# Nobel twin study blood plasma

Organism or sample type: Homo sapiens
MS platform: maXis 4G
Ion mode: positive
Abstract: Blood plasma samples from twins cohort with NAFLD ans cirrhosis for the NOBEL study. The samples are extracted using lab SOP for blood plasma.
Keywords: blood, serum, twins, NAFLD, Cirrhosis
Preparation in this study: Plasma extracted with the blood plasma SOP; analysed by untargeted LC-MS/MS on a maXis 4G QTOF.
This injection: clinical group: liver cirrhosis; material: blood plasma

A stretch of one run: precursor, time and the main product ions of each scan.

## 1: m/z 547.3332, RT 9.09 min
104.1093	2
165.0675	3
183.0814	4
263.0473	45
264.0479	7
319.1101	32
320.1129	7
343.1955	6
375.1711	100
376.1762	21
377.1788	4
393.1886	3
410.7549	4
431.2353	32
432.2325	10
478.3275	3
487.2970	86
488.3044	32
489.3035	7
509.2785	15
510.2768	3
528.4901	2

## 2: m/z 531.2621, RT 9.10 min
86.0954	5
133.1045	3
163.0171	6
184.0739	11
262.1839	4
263.0416	4
358.1660	4
375.1767	17
376.1724	6
390.7690	3
391.7564	6
392.7524	4
410.7859	5
431.2265	6
432.2486	5
432.2871	5
469.3192	4
487.2920	7
496.2931	4
515.2329	8
516.2839	3
531.2626	100

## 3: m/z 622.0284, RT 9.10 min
124.9968	11
132.1040	5
167.8524	4
184.0731	100
185.0674	6
186.0782	4
205.1569	4
228.9121	5
245.9415	4
251.9310	4
267.9466	5
329.9629	4
331.9586	5
391.9723	6
477.9871	8
478.3264	6
540.0076	11
542.4207	4
558.0083	5
619.4807	22
620.4838	12
622.0283	89

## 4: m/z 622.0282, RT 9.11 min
125.0014	6
154.1011	3
184.0731	100
184.1141	4
211.1966	3
212.9345	4
227.9302	11
259.1947	5
269.9287	3
274.9334	4
309.9764	3
331.9487	6
408.7815	4
413.9797	6
475.9930	5
477.9987	4
509.2785	8
540.0045	8
558.0203	4
619.4854	27
620.5031	7
622.0286	66

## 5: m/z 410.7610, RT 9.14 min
80.9488	4
86.0951	16
115.9731	5
142.9372	4
163.0167	15
166.0570	5
180.9553	8
181.0209	6
310.1863	5
331.2088	13
338.9033	5
339.2131	10
343.1927	100
343.6909	5
344.1981	29
349.7217	5
353.2318	6
358.2521	5
361.2044	72
362.2062	17
375.2272	5
410.7636	58

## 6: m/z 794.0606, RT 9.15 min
86.0958	7
125.0009	15
146.9798	2
163.0135	3
173.1163	2
184.0730	100
185.0755	5
266.0739	2
364.3639	2
450.7477	2
478.3217	2
526.3276	2
592.6210	2
599.5064	3
621.4915	7
622.4841	4
651.5361	4
782.5709	15
783.5817	6
790.5554	6
790.9772	3
791.5652	3

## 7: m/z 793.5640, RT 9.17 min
86.0969	11
124.9990	6
146.9805	3
184.0735	100
185.0770	14
526.3376	6
621.4914	5
622.4914	3
651.5273	3
655.9364	2
745.4813	5
746.5211	3
756.5539	2
782.5027	2
782.5718	13
783.5677	10
789.6085	2
790.5076	2
790.5735	2
791.0520	3
791.5411	2
793.5524	3

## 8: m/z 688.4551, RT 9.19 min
135.1142	5
136.0074	5
184.0745	100
185.0971	6
325.1739	6
353.2638	5
359.2574	5
361.2771	8
386.1537	5
467.2864	5
478.3393	7
479.2957	6
506.3935	8
522.7780	6
591.3342	6
597.4448	5
613.4325	5
630.4219	7
636.4025	5
648.2175	6
686.4386	10
688.4608	59

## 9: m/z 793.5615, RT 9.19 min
86.0973	5
125.0010	13
135.1202	4
146.9819	8
184.0737	100
185.0738	9
313.2728	3
526.3309	3
596.5757	2
621.4847	7
622.4807	4
654.3961	2
732.6537	2
745.4731	2
782.5665	9
783.5638	6
789.6299	2
789.6614	2
790.5673	9
790.6408	2
791.0513	2
791.5664	3

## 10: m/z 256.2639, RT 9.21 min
83.0827	46
85.1003	78
98.9669	30
105.0721	20
109.1009	41
131.0007	16
131.9752	26
137.0981	23
137.1311	21
139.1578	24
149.9826	19
158.9796	20
160.9736	34
161.9689	23
164.9833	21
190.0025	100
191.9965	15
203.1440	35
217.1053	16
233.0268	19
233.1562	26
239.2405	48

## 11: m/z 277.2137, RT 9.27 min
135.1249	3
139.9867	9
151.0951	9
157.0295	7
165.0303	7
217.0215	7
233.1375	7
266.1935	8
275.2735	4
277.2154	100

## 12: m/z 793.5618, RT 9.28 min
86.0960	5
125.0018	10
146.9803	9
184.0737	100
185.0763	16
186.0788	3
229.0358	2
343.1972	4
410.7657	14
411.2655	5
478.3308	5
479.3391	5
526.3298	3
621.4843	7
745.4653	2
746.4852	3
782.5724	12
783.5715	6
789.5651	3
789.6155	2
790.5583	7
793.5657	6

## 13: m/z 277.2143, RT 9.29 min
93.0710	8
137.0770	5
137.0970	7
172.0356	3
194.0979	7
204.9370	4
260.1185	8
273.1367	6
274.2714	5
277.2151	100

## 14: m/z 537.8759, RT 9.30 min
163.0151	16
181.1037	7
249.1241	7
283.2770	8
343.1961	94
344.2043	11
345.2002	10
360.2677	8
361.2059	49
362.2096	7
410.7599	79
411.2620	100
411.7682	21
411.8290	8
413.2635	12
422.4013	8
441.8079	9
478.3276	99
479.3395	33
505.3974	8
535.3987	11
535.4317	10

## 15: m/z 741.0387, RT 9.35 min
80.9476	12
86.0958	8
124.9974	6
163.0188	6
184.0728	100
185.0754	6
283.1444	5
295.1907	7
313.2076	9
343.1941	44
344.1997	15
361.2076	20
410.7614	18
411.2192	3
411.2668	12
419.2637	4
478.3266	32
479.3375	5
575.9038	43
576.4022	22
576.9050	12
673.4725	4

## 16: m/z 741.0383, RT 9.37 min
80.9476	13
124.9987	7
163.0160	11
184.0729	100
185.0770	7
295.1950	9
313.2046	7
343.1956	66
344.1964	16
361.2045	23
362.2023	5
410.7604	48
411.2251	10
411.2649	29
419.2585	6
478.3298	47
479.3313	11
526.3299	5
575.9024	59
576.4011	43
576.9059	20
577.9109	5

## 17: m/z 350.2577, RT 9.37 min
85.0995	3
95.0854	7
109.1020	3
112.0266	2
114.0167	2
131.0021	3
149.0145	4
184.0733	8
223.0514	6
231.1430	7
240.1440	3
275.8320	3
295.1959	7
296.1982	3
313.2107	6
313.2776	18
314.2086	4
331.2119	8
331.2904	5
332.2220	4
343.7897	2
350.2568	100

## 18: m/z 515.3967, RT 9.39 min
85.0985	6
112.0282	13
135.1117	4
223.0488	5
231.1433	8
232.1452	4
240.1473	5
295.1944	8
313.2056	12
313.2784	3
331.2161	12
348.7407	3
350.2579	100
350.7144	4
350.7597	43
350.9566	5
351.2650	19
353.2572	3
364.8542	4
387.2396	8
405.2535	5
515.4011	13

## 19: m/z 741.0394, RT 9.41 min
80.9473	4
86.0941	4
125.0008	3
163.0153	4
181.0210	4
184.0729	100
295.1957	4
331.2171	3
343.1956	31
344.1978	9
361.2050	18
410.7193	3
410.7602	14
411.2574	6
411.7750	7
478.3265	14
479.3322	4
575.8990	40
576.3994	22
576.9021	13
577.9109	4
738.5425	4

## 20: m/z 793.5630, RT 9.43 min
83.0844	2
86.0960	5
124.9986	6
146.9822	5
184.0387	1
184.0729	100
185.0770	8
186.0803	2
410.7610	1
479.3385	2
526.3325	1
587.5335	2
599.5089	1
608.5057	2
621.4874	3
622.4902	2
745.4861	2
782.5659	14
783.5714	4
785.5787	1
790.5655	3
791.5797	2

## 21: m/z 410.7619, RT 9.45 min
86.0951	14
155.1104	6
163.0179	8
165.0196	6
165.0583	5
184.0727	5
191.0376	5
193.0511	5
211.1730	6
313.1984	8
343.1950	100
344.1935	24
345.1949	14
349.1833	5
349.3132	5
353.2607	5
361.2034	44
362.2026	10
365.1995	4
367.1986	8
409.2602	4
410.7591	27

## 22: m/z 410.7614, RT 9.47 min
86.0951	10
104.1095	3
124.9979	9
132.9944	3
148.0888	2
163.0181	5
184.0744	11
185.0124	3
223.0354	3
229.0847	5
313.2147	7
313.2731	3
337.1873	3
339.2138	4
343.1939	100
344.1999	15
353.2829	4
361.2041	52
362.2080	12
363.2158	3
365.1823	3
410.7607	38

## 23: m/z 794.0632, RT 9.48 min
86.0973	3
119.0868	2
124.9994	7
146.9813	12
166.0614	1
184.0728	100
185.0762	8
186.0784	1
265.2496	1
343.1963	2
599.5027	4
600.5104	1
621.4819	6
622.5093	2
745.4879	3
746.4829	2
773.5522	1
782.5686	17
783.5755	5
784.5768	3
790.5608	3
791.0474	1

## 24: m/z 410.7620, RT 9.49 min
80.9471	3
86.0966	15
104.1029	3
124.9960	3
163.0153	9
166.0612	3
184.0757	6
187.0377	3
193.0509	3
332.7600	3
339.2253	3
343.1133	3
343.1961	100
344.1999	25
345.1970	5
347.1922	5
348.3339	3
361.2050	43
362.2100	9
363.2098	6
371.2668	3
410.7624	59

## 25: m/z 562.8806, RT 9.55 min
104.1078	49
125.0003	13
163.0153	23
167.1184	13
184.0757	20
192.0503	13
212.0614	15
325.1654	14
331.2115	13
343.1934	86
344.1994	77
361.2067	83
362.2044	17
410.7601	75
411.2647	42
411.7644	42
419.2565	17
478.3304	100
479.3362	38
548.3732	14
560.4275	19
560.8137	13

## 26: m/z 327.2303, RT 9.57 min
77.0052	7
137.1290	5
175.1479	4
184.0764	7
198.0045	7
213.1873	8
214.1270	8
300.1398	7
325.1609	8
325.2094	17
325.2667	13
327.2315	100

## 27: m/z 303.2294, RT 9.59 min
113.0579	7
121.1103	9
152.0596	9
170.9917	4
177.1611	8
201.1833	6
225.2269	8
243.2304	9
260.8453	5
261.2455	9
296.0619	4
301.1306	4
301.1725	3
301.7105	5
303.2322	100

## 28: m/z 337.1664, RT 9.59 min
109.0245	7
130.9966	7
157.0168	10
164.9924	9
167.0003	10
169.0144	10
170.9931	20
172.9898	7
179.0060	7
181.0520	7
185.0115	31
189.0046	23
193.0605	8
199.0260	11
201.0244	8
203.0187	14
225.0438	15
265.2519	9
273.1779	7
335.1501	7
335.1729	7
337.1681	100

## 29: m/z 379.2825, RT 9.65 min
107.0859	4
117.9600	4
171.0003	7
206.9984	4
215.0322	4
265.2144	3
293.1257	4
315.0962	5
319.1952	5
329.2834	4
335.3244	4
337.1740	6
337.2017	17
338.1695	4
339.1800	3
341.1501	3
345.2981	4
352.1680	5
368.3112	3
377.1690	4
377.7717	3
379.2826	100

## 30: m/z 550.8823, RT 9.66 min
95.0112	17
117.9583	10
201.9482	9
312.8728	12
325.2653	11
343.1974	100
344.1893	10
345.2697	13
346.2055	9
347.1884	17
361.2052	46
410.7613	40
411.2634	37
411.7703	16
413.2593	11
419.2611	10
478.3296	49
479.3445	27
527.9772	19
528.5192	10
531.4213	10
537.9943	19

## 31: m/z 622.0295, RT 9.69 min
184.0713	19
201.9741	5
207.9570	4
208.9569	4
212.9171	7
253.0744	5
269.9390	4
270.9229	7
272.9994	4
285.9522	4
329.9620	9
331.9556	6
332.9488	6
333.9418	6
475.9980	5
477.9868	5
479.2769	6
496.0015	4
540.0078	16
558.0291	5
618.4771	5
622.0303	100

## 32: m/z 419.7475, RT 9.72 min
86.0959	86
109.0992	34
125.0000	68
141.1659	35
163.0163	44
184.0732	95
187.0057	49
190.9992	39
207.0706	44
215.0946	35
219.0710	41
219.9933	40
227.0387	37
229.0181	37
251.0533	42
277.0759	49
278.0865	38
305.0462	36
351.6893	50
358.1715	55
361.1673	100
363.1584	76

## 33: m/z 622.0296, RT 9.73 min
80.0532	8
140.9959	8
188.0152	6
229.9224	7
245.9339	12
246.9171	9
247.9250	10
266.0916	7
267.9409	13
269.9348	17
289.9450	16
290.9312	18
294.2169	8
331.9491	14
331.9641	15
332.9337	8
373.9691	8
393.9762	15
479.3728	7
540.0135	13
558.0340	7
622.0295	100

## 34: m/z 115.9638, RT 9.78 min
115.9640	100
116.0694	59

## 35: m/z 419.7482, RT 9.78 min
86.0958	21
124.9989	35
142.9796	33
150.9802	32
163.0116	33
166.9986	30
181.0289	17
181.0500	17
184.0737	100
185.0074	17
201.0166	17
205.0117	19
229.0399	30
241.0298	17
252.0560	18
350.1776	17
358.1722	51
360.1744	21
361.1721	85
362.1700	18
363.1639	52
367.1861	19

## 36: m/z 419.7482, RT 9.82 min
125.0002	100
163.0150	34
167.0392	54
184.0702	89
189.0185	27
209.0851	28
211.0258	32
215.0345	24
223.0224	39
225.0459	27
237.0406	33
251.0372	42
252.0650	33
263.0547	32
264.0514	24
268.0748	27
339.2258	31
343.1922	25
358.1720	57
361.1667	98
362.1693	29
363.1620	52

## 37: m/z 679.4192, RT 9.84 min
107.0830	2
135.0773	2
183.0831	2
184.0725	7
215.0684	1
219.1702	3
235.0330	2
259.1743	3
267.1157	2
324.1923	1
349.2978	2
430.2906	2
440.3462	1
578.3701	1
587.8286	2
597.9653	2
611.7810	1
640.5845	1
648.5222	2
677.4104	14
677.9175	2
679.4199	100

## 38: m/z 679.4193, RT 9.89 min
86.0950	2
102.0634	2
159.1124	3
184.0725	13
185.0103	2
185.0800	1
198.9897	2
219.1716	2
336.1823	2
343.1936	2
401.2259	2
402.7989	2
557.0569	2
577.3571	2
650.9565	3
659.5159	2
669.3519	2
675.5535	3
676.3069	2
677.2462	2
677.4046	8
679.4163	100

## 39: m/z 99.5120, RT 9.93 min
84.9942	15
88.0048	35
97.0093	100
98.0112	24

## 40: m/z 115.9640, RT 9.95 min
92.9473	8
115.9639	100

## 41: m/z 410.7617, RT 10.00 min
86.0968	12
112.9881	9
125.0008	17
163.0125	10
171.0332	6
174.9858	8
183.0379	14
184.0759	17
223.0919	6
240.1041	7
252.1458	7
259.9112	7
271.0691	7
295.1880	7
343.1949	100
344.1989	40
345.2015	14
361.2076	82
363.2318	9
364.2712	7
399.3394	8
410.7619	74

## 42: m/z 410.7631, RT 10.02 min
87.0466	9
87.1014	9
105.0722	12
110.9759	9
123.0128	9
142.0407	10
163.0176	31
184.0723	38
185.0762	9
197.0751	9
221.0450	9
331.2119	10
343.1967	100
344.1971	30
345.2078	10
355.2202	12
357.2257	15
361.2075	40
362.2041	16
380.2571	9
402.7837	9
409.1754	9

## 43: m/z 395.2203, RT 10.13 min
158.9942	23
174.9815	28
176.9858	29
184.0710	60
185.0090	24
187.0019	36
191.0199	47
198.9995	30
200.0137	22
201.0058	29
211.0974	25
264.2686	24
295.1962	25
315.1633	30
349.1865	58
351.1725	34
367.1985	100
369.1877	29
372.2051	65
374.1873	29
390.2066	24
393.1953	30

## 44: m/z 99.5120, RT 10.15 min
79.0006	22
88.0036	100
97.0069	52

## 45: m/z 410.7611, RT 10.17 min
77.0356	5
93.0646	5
124.9987	8
151.1339	6
165.0606	7
177.0566	5
184.0746	15
185.0121	6
185.0761	12
241.0598	11
331.2247	9
333.2434	5
337.1671	8
343.1944	100
344.1984	23
357.1942	5
358.2440	5
361.2015	27
362.2212	5
367.2284	5
381.2238	6
409.2160	12

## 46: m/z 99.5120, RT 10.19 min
78.9992	34
83.9964	5
88.0044	68
96.0153	8
97.0088	100
98.0078	36

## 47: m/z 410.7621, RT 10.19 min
86.0951	37
110.9743	13
112.9932	13
124.9974	11
132.0974	9
163.0141	11
172.9919	9
184.0593	15
198.9587	12
201.1622	9
221.1773	17
227.1224	13
250.1752	11
265.1504	10
340.1827	15
343.1934	100
344.1971	21
353.2482	10
361.2112	31
362.2118	28
363.2152	10
409.2195	10

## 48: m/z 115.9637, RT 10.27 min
102.9412	4
115.9639	100

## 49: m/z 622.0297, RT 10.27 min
174.9908	3
182.9659	3
185.0106	6
201.0214	4
203.9888	3
229.9233	5
246.9197	5
269.9350	4
274.9306	5
289.9425	5
292.9200	3
331.9483	3
333.9536	3
335.1508	3
339.1852	10
341.1859	6
357.1966	12
359.1895	5
540.0089	12
619.4833	3
620.4955	4
622.0276	100

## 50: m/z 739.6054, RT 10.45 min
86.0932	3
124.9987	2
184.0740	100
185.0777	9
240.0999	2
282.2897	3
335.1720	3
349.2011	2
361.1895	3
381.2982	92
382.3071	16
411.7686	2
456.3263	2
478.3234	6
485.2852	3
504.3374	3
597.5378	2
598.8267	3
672.4411	2
735.5596	4
736.5557	6
737.5782	3

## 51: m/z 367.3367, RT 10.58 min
83.0847	13
109.1027	8
111.1182	11
124.0837	8
133.0997	8
147.1179	13
157.0990	18
159.1210	17
161.1402	11
172.9691	8
173.1266	12
175.1424	8
184.0701	11
189.0163	8
241.1932	9
261.2587	8
297.2683	8
299.2711	11
365.1590	8
365.2530	10
365.2797	13
367.3408	100

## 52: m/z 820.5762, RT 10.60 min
86.0956	3
124.9995	6
146.9832	5
184.0733	100
185.0763	4
186.0757	2
635.4294	2
637.4828	4
638.4957	2
639.4883	2
647.5072	2
648.5059	2
760.5391	2
799.5670	3
802.5411	2
804.5633	3
808.6010	2
809.5840	2
816.5952	5
817.5920	7
818.5256	2
818.6069	12

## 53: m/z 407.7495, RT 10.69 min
86.0959	86
125.0012	46
140.9837	22
157.0202	17
163.0152	45
165.0185	18
169.0341	20
172.9888	22
176.9872	15
181.0205	23
184.0719	71
186.9899	21
189.0037	33
191.0007	15
203.0227	36
239.0578	30
334.1700	46
335.1543	27
337.1702	100
338.1777	35
339.1629	64
407.7489	33

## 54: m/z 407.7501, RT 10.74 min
86.0967	40
125.0002	13
163.0165	15
172.9896	8
174.9918	9
184.0737	45
184.9931	10
189.0060	24
193.0515	11
199.0008	13
203.0186	8
225.0484	7
239.0569	10
258.0005	7
334.1740	11
336.1518	11
337.1657	100
338.1668	18
339.1635	38
340.1675	13
367.2034	13
407.7493	24

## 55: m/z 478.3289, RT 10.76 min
86.0833	10
109.1016	12
125.0931	10
163.1502	8
181.0214	8
194.7963	7
247.2081	9
273.0959	9
275.2833	8
337.1647	8
375.1650	8
375.2370	7
397.3494	8
403.3522	8
455.1971	11
471.2119	8
475.2691	8
475.3564	9
475.4260	9
476.2547	6
476.3090	5
478.3282	100

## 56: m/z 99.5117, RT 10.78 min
78.9981	35
83.9971	11
88.0029	45
89.0025	11
97.0084	100

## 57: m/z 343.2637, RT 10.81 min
111.1161	24
121.0645	19
121.1046	18
123.1167	11
129.0895	12
135.0790	18
137.0966	11
143.0676	11
145.1044	16
149.1294	12
157.1022	11
159.1182	12
171.1167	20
173.1329	13
175.1442	11
184.0727	12
215.1774	12
219.1958	14
229.2043	12
269.2284	14
311.2396	25
343.2644	100

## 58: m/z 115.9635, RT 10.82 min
92.9485	4
115.9644	100

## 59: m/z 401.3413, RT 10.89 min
81.0674	11
111.1173	8
112.1206	9
125.0617	8
137.1333	9
150.0439	9
166.0632	9
184.0758	27
185.0766	8
187.1499	9
250.1111	11
271.1432	9
293.1049	8
319.1931	8
320.2324	12
323.1857	9
329.2850	9
337.2054	42
338.2111	15
368.3217	8
381.2030	8
401.3441	100

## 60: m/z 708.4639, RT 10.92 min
86.0975	9
87.0420	4
137.1299	4
167.0557	4
184.0730	100
185.0727	8
186.0763	4
283.2664	4
307.2035	3
339.4171	4
355.1635	4
419.2120	3
446.3385	6
449.3669	4
457.1611	3
688.4464	3
697.4710	5
705.5842	9
705.9887	6
706.4924	4
706.5611	16
708.4603	86

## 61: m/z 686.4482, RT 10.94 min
90.0669	3
124.9974	2
133.0836	3
155.0902	2
168.1870	3
178.1082	4
184.0718	41
186.0891	3
188.1062	3
239.1425	3
287.1450	3
311.0855	3
363.2052	2
380.7869	2
388.3431	2
426.7428	3
505.2906	2
595.3500	2
599.5273	4
683.9702	9
684.4831	7
686.4508	100

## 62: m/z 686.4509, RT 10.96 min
89.0587	2
107.0823	4
125.0000	3
137.0085	3
154.0772	3
184.0753	28
185.0735	5
188.1053	4
252.9829	3
313.2971	3
369.1631	3
375.3175	3
419.2305	2
479.3241	3
526.3881	3
527.3141	3
549.3162	3
683.3517	3
683.9653	5
684.4686	9
684.9404	3
686.4501	100

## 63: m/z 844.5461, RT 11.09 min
86.0955	8
125.0004	8
146.9827	7
184.0742	100
185.0773	7
186.0764	3
266.9206	3
657.5298	3
661.4077	4
661.4807	56
662.4861	18
663.4824	6
785.4836	8
785.5537	3
786.4749	6
807.9950	5
808.0367	4
824.5819	4
840.5750	8
841.5707	9
842.5772	20
844.5493	85
